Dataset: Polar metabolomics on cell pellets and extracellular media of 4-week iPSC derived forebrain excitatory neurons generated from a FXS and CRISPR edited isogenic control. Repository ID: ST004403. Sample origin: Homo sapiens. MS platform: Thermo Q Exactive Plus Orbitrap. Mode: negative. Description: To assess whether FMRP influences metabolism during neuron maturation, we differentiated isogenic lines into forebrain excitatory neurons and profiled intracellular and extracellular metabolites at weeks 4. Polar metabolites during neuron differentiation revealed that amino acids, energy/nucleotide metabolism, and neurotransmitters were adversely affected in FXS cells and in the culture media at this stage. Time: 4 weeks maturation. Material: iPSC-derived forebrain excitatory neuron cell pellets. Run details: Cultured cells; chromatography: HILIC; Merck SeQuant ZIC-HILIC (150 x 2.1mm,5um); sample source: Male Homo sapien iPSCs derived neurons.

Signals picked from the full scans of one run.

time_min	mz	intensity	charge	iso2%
13.99	91.029	4.0e5	-	-
13.99	131.035	2.4e5	-	-
14.07	224.916	1.1e5	-	-
14.07	96.984	5.5e4	-	-
14.09	91.029	3.8e5	-	-
14.09	136.051	2.7e5	-	-
14.09	131.035	2.2e5	-	-
14.16	127.039	5.3e4	-	-
14.19	156.942	9.2e4	-	-
14.19	114.018	8.4e4	-	-
14.21	136.051	2.4e5	-	-
14.24	140.965	9.9e4	-	-
14.26	131.035	1.9e5	-	-
14.29	91.029	4.2e5	-	-
14.29	282.907	5.3e4	-	-
14.38	91.029	4.5e5	-	-
14.38	131.035	2.5e5	-	-
14.46	74.992	2.0e5	-	-
14.53	74.992	1.9e5	-	-
14.53	176.046	7.8e4	-	-
14.53	241.084	7.5e4	-	-
14.53	218.068	5.5e4	-	-
14.53	185.046	5.5e4	-	-
14.53	142.040	5.4e4	-	-
14.60	114.018	1.2e5	-	-
14.60	94.003	7.7e4	-	-
14.60	104.024	5.6e4	-	-
14.63	136.051	4.4e5	1	-
14.63	147.055	5.6e4	-	-
14.63	185.046	5.3e4	-	-
14.65	212.094	7.3e4	-	-
14.65	142.040	6.4e4	-	-
14.65	174.078	6.2e4	-	-
14.65	199.073	5.8e4	-	-
14.65	211.073	5.4e4	-	-
14.80	255.100	5.9e4	-	-
14.80	219.088	5.8e4	-	-
14.80	148.062	5.7e4	-	-
14.84	230.105	8.7e4	-	-
14.84	225.089	7.8e4	-	-
14.84	177.041	7.7e4	-	-
14.84	229.084	6.8e4	-	-
14.84	226.073	6.3e4	-	-
14.84	212.057	5.3e4	-	-
14.87	141.091	5.7e4	-	-
14.89	74.992	2.3e5	-	-
14.89	107.037	6.7e4	-	-
14.99	222.915	5.5e4	-	-
14.99	84.942	5.3e4	-	-
15.06	136.051	4.6e5	-	-
15.09	406.903	1.0e5	-	-
15.11	194.939	7.2e4	-	-
15.16	94.003	2.2e5	-	-
15.16	118.004	6.4e4	-	-
15.16	109.003	5.3e4	-	-
15.23	250.948	8.8e4	-	-
15.23	113.060	5.7e4	-	-
15.26	257.116	5.7e4	-	-
15.28	109.003	5.4e4	-	-
15.31	155.035	8.1e4	-	-
15.31	107.037	6.2e4	-	-
15.31	216.934	6.1e4	-	-
15.31	188.094	6.0e4	-	-
15.33	142.040	1.2e5	-	-
15.33	121.059	7.1e4	-	-
15.33	118.004	7.0e4	-	-
15.33	182.046	6.9e4	-	-
15.33	220.084	6.1e4	-	-
15.33	165.066	5.9e4	-	-
15.33	221.068	5.7e4	-	-
15.33	126.019	5.7e4	-	-
15.33	227.068	5.4e4	-	-
15.33	187.073	5.2e4	-	-
15.35	328.925	1.2e5	-	-
15.35	79.029	6.7e4	-	-
15.45	314.886	5.5e4	-	-
15.50	76.003	1.1e5	-	-
15.50	84.019	8.0e4	-	-
15.50	93.045	5.6e4	-	-
15.52	172.970	7.4e4	-	-
15.52	129.030	5.7e4	-	-
15.55	74.992	2.1e5	-	-
15.57	208.097	5.9e4	-	-
15.62	94.003	1.8e5	-	-
15.62	137.046	1.3e5	-	-
15.62	118.004	1.1e5	-	-
15.62	212.094	1.0e5	-	-
15.62	168.041	9.7e4	-	-
15.62	123.030	9.6e4	-	-
15.62	97.003	8.5e4	-	-
15.62	144.019	8.5e4	-	-
15.62	246.100	8.4e4	-	-
15.62	104.024	8.3e4	-	-
15.62	174.041	8.2e4	-	-
15.62	254.919	7.7e4	-	-
15.62	123.038	7.1e4	-	-
15.62	127.014	7.1e4	-	-
15.62	92.032	6.8e4	-	-
15.62	84.027	6.7e4	-	-
15.62	94.040	6.7e4	-	-
15.62	137.071	6.3e4	-	-
15.62	229.073	6.1e4	-	-
15.62	72.992	5.9e4	-	-
15.62	135.038	5.8e4	-	-
15.62	141.091	5.7e4	-	-
15.62	257.079	5.6e4	-	-
15.62	285.111	5.4e4	-	-
15.62	122.043	5.4e4	-	-
15.62	227.104	5.2e4	-	-
15.64	145.086	6.2e4	-	-
15.69	127.075	5.5e4	-	-
15.74	180.957	1.9e5	-	-
15.77	74.992	1.7e5	-	-
15.79	167.045	6.1e4	-	-
15.81	147.030	1.7e5	-	-
15.81	117.020	1.6e5	-	-
15.81	225.089	1.3e5	-	-
15.81	200.094	1.1e5	-	-
15.81	176.057	9.3e4	-	-
15.81	104.024	8.8e4	-	-
15.81	211.073	8.7e4	-	-
15.81	107.037	7.6e4	-	-
15.81	94.040	6.7e4	-	-
15.84	160.062	1.3e5	-	-
15.84	84.019	7.3e4	-	-
15.84	148.062	7.0e4	-	-
15.84	76.987	5.3e4	-	-
15.86	203.093	1.2e5	-	-
15.86	232.084	1.1e5	-	-
15.86	199.073	9.6e4	-	-
15.86	212.057	8.6e4	-	-
15.86	227.105	6.5e4	-	-
15.86	201.089	5.9e4	-	-
15.86	102.018	5.8e4	-	-
15.86	127.039	5.8e4	-	-
15.86	206.068	5.7e4	-	-
15.91	141.091	6.1e4	-	-
15.94	91.021	3.6e5	-	-
15.94	115.029	8.3e4	-	-
15.94	186.067	5.4e4	-	-
15.94	173.117	5.3e4	-	-
16.01	228.089	1.9e5	-	-
16.01	220.084	1.0e5	-	-
16.01	244.084	9.8e4	-	-
16.01	221.068	6.2e4	-	-
16.01	285.111	6.0e4	-	-
16.01	227.068	5.8e4	-	-
16.01	269.116	5.8e4	-	-
16.01	139.014	5.8e4	-	-
16.01	165.066	5.5e4	-	-
16.01	229.073	5.4e4	-	-
16.06	100.984	3.9e5	-	-
16.08	264.909	8.0e4	-	-
16.11	199.133	7.6e4	-	-
16.13	246.930	1.2e5	-	-
16.13	178.933	8.0e4	-	-
16.13	204.913	6.5e4	-	-
16.13	198.936	6.2e4	-	-
16.18	192.911	1.8e5	-	-
16.18	220.084	7.7e4	-	-
16.18	221.068	7.3e4	-	-
16.18	164.065	7.3e4	-	-
16.18	93.044	6.2e4	-	-
16.20	123.019	3.1e5	-	-
16.20	116.024	2.9e5	-	-
16.20	94.003	2.8e5	-	-
16.20	158.046	2.5e5	-	-
16.20	135.030	2.2e5	-	-
16.20	117.020	2.0e5	-	-
16.20	147.030	1.9e5	-	-
16.20	159.030	1.5e5	-	-
16.20	199.062	1.5e5	-	-
16.20	135.067	1.3e5	-	-
16.20	172.051	1.3e5	-	-
16.20	118.004	1.3e5	-	-
16.20	76.003	1.3e5	-	-
16.20	142.040	1.2e5	-	-
16.20	217.073	1.2e5	-	-
16.20	244.084	1.1e5	-	-
16.20	84.019	1.1e5	-	-
16.20	123.030	1.1e5	-	-
16.20	182.056	1.0e5	-	-
16.20	94.040	9.6e4	-	-
16.20	115.014	9.5e4	-	-
16.20	155.035	9.2e4	-	-
16.20	123.038	8.9e4	-	-
16.20	115.029	8.8e4	-	-
16.20	72.992	8.6e4	-	-
16.20	97.003	8.6e4	-	-
16.20	212.057	8.6e4	-	-
16.20	117.045	8.6e4	-	-
16.20	170.046	8.2e4	-	-
16.20	124.014	8.1e4	-	-
16.20	174.041	7.9e4	-	-
16.20	215.057	7.8e4	-	-
16.20	206.068	7.3e4	-	-
16.20	194.057	7.0e4	-	-
16.20	188.093	7.0e4	-	-
16.20	178.073	7.0e4	-	-
16.20	188.046	6.9e4	-	-
